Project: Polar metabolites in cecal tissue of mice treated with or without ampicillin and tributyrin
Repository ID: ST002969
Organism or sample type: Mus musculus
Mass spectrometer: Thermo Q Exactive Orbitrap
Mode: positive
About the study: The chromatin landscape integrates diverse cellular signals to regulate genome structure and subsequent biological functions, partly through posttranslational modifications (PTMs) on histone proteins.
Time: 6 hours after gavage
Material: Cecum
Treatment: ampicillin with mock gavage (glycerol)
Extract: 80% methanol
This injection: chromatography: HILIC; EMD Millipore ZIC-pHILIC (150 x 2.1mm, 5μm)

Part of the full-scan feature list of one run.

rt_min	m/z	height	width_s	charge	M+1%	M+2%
2.96	748.577	2.6e5	27	-	-	-
2.96	775.602	2.6e5	38	-	-	-
2.96	773.623	2.2e5	22	-	-	-
2.96	567.458	2.2e5	9	-	-	-
2.96	605.550	2.1e5	7	-	-	-
2.96	797.623	1.9e5	13	-	-	-
2.98	298.097	7.7e5	14	1	11	3
2.98	241.204	6.8e5	14	2	29	-
2.98	161.092	1.5e5	25	-	-	-
2.98	150.058	1.2e5	9	-	-	-
2.99	754.572	4.5e5	60	1	42	-
2.99	776.557	4.4e5	63	-	-	-
2.99	837.618	3.7e5	51	-	-	-
2.99	765.525	3.3e5	56	-	-	-
2.99	743.577	3.3e5	51	-	-	-
2.99	727.546	3.1e5	61	-	-	-
2.99	814.556	3.1e5	11	-	-	-
2.99	723.515	2.8e5	60	-	-	-
2.99	762.528	2.3e5	7	-	-	-
2.99	716.557	1.6e5	52	-	-	-
2.99	840.641	1.6e5	9	-	-	-
2.99	839.562	1.3e5	14	-	-	-
3.02	101.071	1.9e5	13	-	-	-
3.02	170.092	1.5e5	31	-	-	-
3.02	304.212	8.8e4	13	-	-	-
3.02	204.123	8.7e4	32	-	-	-
3.02	235.119	8.7e4	36	-	-	-
3.02	716.522	5.9e5	65	1	53	-
3.02	832.584	5.6e5	56	-	-	-
3.02	838.630	4.6e5	51	-	-	-
3.02	792.589	2.9e5	72	1	65	-
3.02	764.557	2.6e5	34	1	42	-
3.02	729.561	2.4e5	54	-	-	-
3.02	793.556	2.2e5	56	-	-	-
3.02	780.587	2.2e5	47	-	-	-
3.02	775.544	1.8e5	60	-	-	-
3.02	831.572	1.6e5	72	-	-	-
3.02	779.576	1.5e5	18	-	-	-
3.02	655.335	1.2e5	107	-	-	-
3.02	593.275	7.9e4	29	-	-	-
